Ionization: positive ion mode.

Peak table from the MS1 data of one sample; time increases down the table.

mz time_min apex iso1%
578.303 2.61 1.8e4 -
671.208 2.61 1.8e4 -
994.104 2.61 1.6e4 -
621.071 2.61 1.6e4 -
715.644 2.61 1.5e4 -
782.406 2.61 1.5e4 114
715.216 2.61 1.5e4 12
621.824 2.61 1.5e4 -
950.089 2.61 1.5e4 31
782.908 2.61 1.5e4 -
547.175 2.61 1.3e4 30
587.183 2.61 1.1e4 -
770.399 2.61 1.1e4 68
715.785 2.61 1.1e4 -
993.108 2.61 1.0e4 -
798.733 2.61 1.0e4 -
695.220 2.61 1.0e4 -
694.932 2.61 9.9e3 -
671.353 2.61 9.4e3 -
684.632 2.61 8.7e3 -
594.815 2.61 8.5e3 -
840.898 2.61 8.3e3 -
950.888 2.61 8.2e3 -
832.082 2.61 8.1e3 -
840.738 2.61 8.0e3 -
642.768 2.61 7.9e3 -
695.353 2.61 7.8e3 -
835.081 2.61 7.8e3 -
670.638 2.61 7.7e3 -
587.434 2.61 7.5e3 -
695.504 2.61 7.2e3 -
684.350 2.61 7.1e3 -
562.301 2.61 6.9e3 -
749.720 2.61 6.9e3 -
957.880 2.61 6.8e3 -
938.887 2.61 6.6e3 -
715.080 2.61 6.4e3 -
949.893 2.61 6.3e3 -
840.574 2.61 6.2e3 120
619.070 2.61 6.1e3 -
578.055 2.61 6.0e3 -
782.235 2.61 5.9e3 -
958.283 2.61 5.8e3 -
562.172 2.61 5.6e3 -
939.088 2.61 5.5e3 -
841.073 2.61 5.5e3 -
671.493 2.61 5.2e3 -
619.316 2.61 5.1e3 -
619.199 2.61 5.1e3 -
715.938 2.61 5.1e3 -
642.191 2.61 5.0e3 -
798.066 2.61 4.9e3 -
562.548 2.61 4.8e3 -
813.580 2.61 4.7e3 -
618.947 2.61 4.4e3 -
713.371 2.61 4.4e3 -
939.290 2.61 4.3e3 -
998.100 2.61 4.3e3 -
789.230 2.61 4.3e3 -
587.558 2.61 4.2e3 -
666.340 2.61 4.2e3 -
925.278 2.61 4.1e3 -
831.580 2.61 4.0e3 222
899.065 2.61 3.9e3 -
642.478 2.61 1.3e4 -
642.623 2.61 1.2e4 -
652.805 2.61 1.2e4 58
749.393 2.61 1.2e4 -
749.223 2.61 9.0e3 134
749.730 2.61 7.4e3 -
697.648 2.61 7.1e3 -
697.504 2.61 6.9e3 -
594.824 2.61 6.5e3 -
697.359 2.61 6.4e3 -
694.791 2.61 6.1e3 -
562.424 2.61 5.8e3 -
642.911 2.61 4.9e3 -
448.187 2.61 3.9e3 -
442.589 2.62 4.2e3 70
290.137 2.63 7.3e3 -
457.050 2.63 5.0e3 -
257.979 2.63 4.6e3 -
383.897 2.63 4.3e3 66
677.928 2.63 8.6e3 -
566.053 2.63 6.3e3 -
754.226 2.63 6.3e3 -
456.650 2.63 4.8e3 -
677.498 2.64 2.2e4 -
677.639 2.64 2.2e4 -
677.351 2.64 1.8e4 9
592.939 2.64 1.6e4 -
677.788 2.64 1.5e4 -
593.069 2.64 1.4e4 -
790.575 2.64 1.2e4 -
592.812 2.64 1.2e4 58
593.188 2.64 1.1e4 -
733.844 2.64 9.9e3 70
646.633 2.64 8.6e3 -
646.773 2.64 8.5e3 -
320.123 2.64 8.4e3 -
